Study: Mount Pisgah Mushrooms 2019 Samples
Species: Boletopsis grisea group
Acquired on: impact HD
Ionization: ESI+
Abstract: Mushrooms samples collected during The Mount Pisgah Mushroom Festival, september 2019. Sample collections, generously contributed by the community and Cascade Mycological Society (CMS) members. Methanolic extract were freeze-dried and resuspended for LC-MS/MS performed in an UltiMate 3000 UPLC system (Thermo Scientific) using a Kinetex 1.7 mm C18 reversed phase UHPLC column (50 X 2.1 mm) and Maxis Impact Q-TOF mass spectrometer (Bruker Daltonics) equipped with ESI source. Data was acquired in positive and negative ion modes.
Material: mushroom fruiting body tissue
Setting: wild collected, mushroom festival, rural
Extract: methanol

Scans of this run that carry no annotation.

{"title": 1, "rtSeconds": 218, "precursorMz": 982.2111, "x": [576.115, 543.119, 542.117, 505.073, 500.115, 437.095, 436.099, 411.080, 410.079, 408.069, 407.069, 399.066, 395.070, 381.049, 368.067, 340.045, 339.041, 323.046], "rel": [151, 277, 469, 167, 296, 213, 365, 143, 645, 153, 769, 249, 151, 212, 448, 266, 1000, 280]}

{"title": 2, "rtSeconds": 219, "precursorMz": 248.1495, "x": [248.150, 220.152, 207.103, 206.100, 205.092, 191.073, 190.068, 189.072, 188.088, 178.103, 177.058, 173.063, 171.059, 166.065, 162.071, 161.074, 160.091, 143.062], "rel": [240, 85, 97, 1000, 305, 131, 728, 92, 283, 486, 248, 141, 112, 105, 253, 242, 426, 178]}

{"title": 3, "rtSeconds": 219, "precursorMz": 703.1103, "x": [643.087, 633.102, 625.078, 616.095, 615.092, 598.083, 597.081, 340.044, 339.040, 338.027, 337.024, 324.050, 323.044, 322.034, 321.029, 311.043, 309.028, 271.059], "rel": [220, 198, 217, 102, 202, 110, 235, 129, 552, 168, 666, 122, 270, 356, 1000, 114, 245, 109]}

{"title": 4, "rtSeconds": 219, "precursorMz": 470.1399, "x": [450.132, 449.130, 409.087, 367.073, 349.062, 334.049, 326.063, 325.060, 310.068, 309.064, 308.051, 307.049, 292.056, 291.053, 289.038, 279.052, 215.017, 86.067], "rel": [342, 879, 112, 163, 285, 132, 125, 657, 146, 923, 249, 1000, 132, 719, 456, 168, 152, 160]}

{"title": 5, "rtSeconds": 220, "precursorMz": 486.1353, "x": [432.103, 409.086, 368.076, 367.073, 350.065, 349.062, 326.064, 325.061, 308.053, 307.049, 290.041, 289.038, 279.053], "rel": [63, 66, 89, 380, 87, 381, 172, 816, 200, 1000, 68, 332, 89]}

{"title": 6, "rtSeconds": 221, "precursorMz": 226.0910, "x": [195.037, 185.050, 169.055, 168.044, 167.040, 166.030, 165.022, 155.062, 155.038, 154.032, 142.042, 141.030, 140.027, 129.046, 128.026, 115.028, 108.025, 107.022], "rel": [59, 109, 52, 106, 648, 68, 58, 86, 55, 63, 60, 117, 496, 42, 103, 99, 56, 1000]}

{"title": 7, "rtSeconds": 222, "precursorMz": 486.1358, "x": [409.085, 368.077, 367.073, 350.065, 349.062, 326.064, 325.061, 308.053, 307.049, 290.041, 289.038, 279.053], "rel": [68, 72, 332, 81, 355, 155, 768, 197, 1000, 73, 347, 100]}

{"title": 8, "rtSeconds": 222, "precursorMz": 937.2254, "x": [451.099, 436.096, 418.088, 409.087, 368.077, 367.073, 350.065, 349.063, 326.063, 325.060, 323.046, 308.051, 307.049, 121.003], "rel": [123, 80, 53, 102, 281, 1000, 63, 247, 135, 664, 101, 67, 300, 54]}

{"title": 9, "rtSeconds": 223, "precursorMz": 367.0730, "x": [325.060, 308.054, 307.049, 290.042, 289.038, 280.056, 279.052, 262.047, 261.041, 215.018, 192.083, 132.056, 121.004], "rel": [88, 174, 1000, 120, 563, 93, 600, 56, 249, 61, 81, 47, 52]}

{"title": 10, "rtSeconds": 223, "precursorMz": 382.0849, "x": [382.084, 368.068, 350.057, 323.055, 322.061, 310.059, 308.039, 307.037, 294.063, 293.052, 292.049, 280.045, 279.040, 264.053, 228.014, 121.003], "rel": [107, 148, 93, 61, 224, 117, 94, 525, 152, 188, 1000, 135, 719, 66, 87, 272]}

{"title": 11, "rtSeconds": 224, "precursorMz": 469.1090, "x": [409.086, 367.073, 365.058, 349.062, 326.064, 325.060, 324.048, 323.045, 308.053, 307.049, 305.034, 290.041, 289.038, 279.053, 261.042, 231.014, 216.023, 215.018], "rel": [66, 159, 57, 86, 159, 708, 61, 352, 196, 1000, 138, 138, 636, 207, 119, 49, 52, 74]}

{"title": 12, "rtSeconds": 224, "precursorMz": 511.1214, "x": [409.086, 368.076, 367.073, 326.064, 325.061, 308.052, 307.049, 290.042, 289.038, 279.053, 261.041, 215.017], "rel": [128, 41, 178, 223, 1000, 138, 750, 110, 506, 71, 52, 59]}
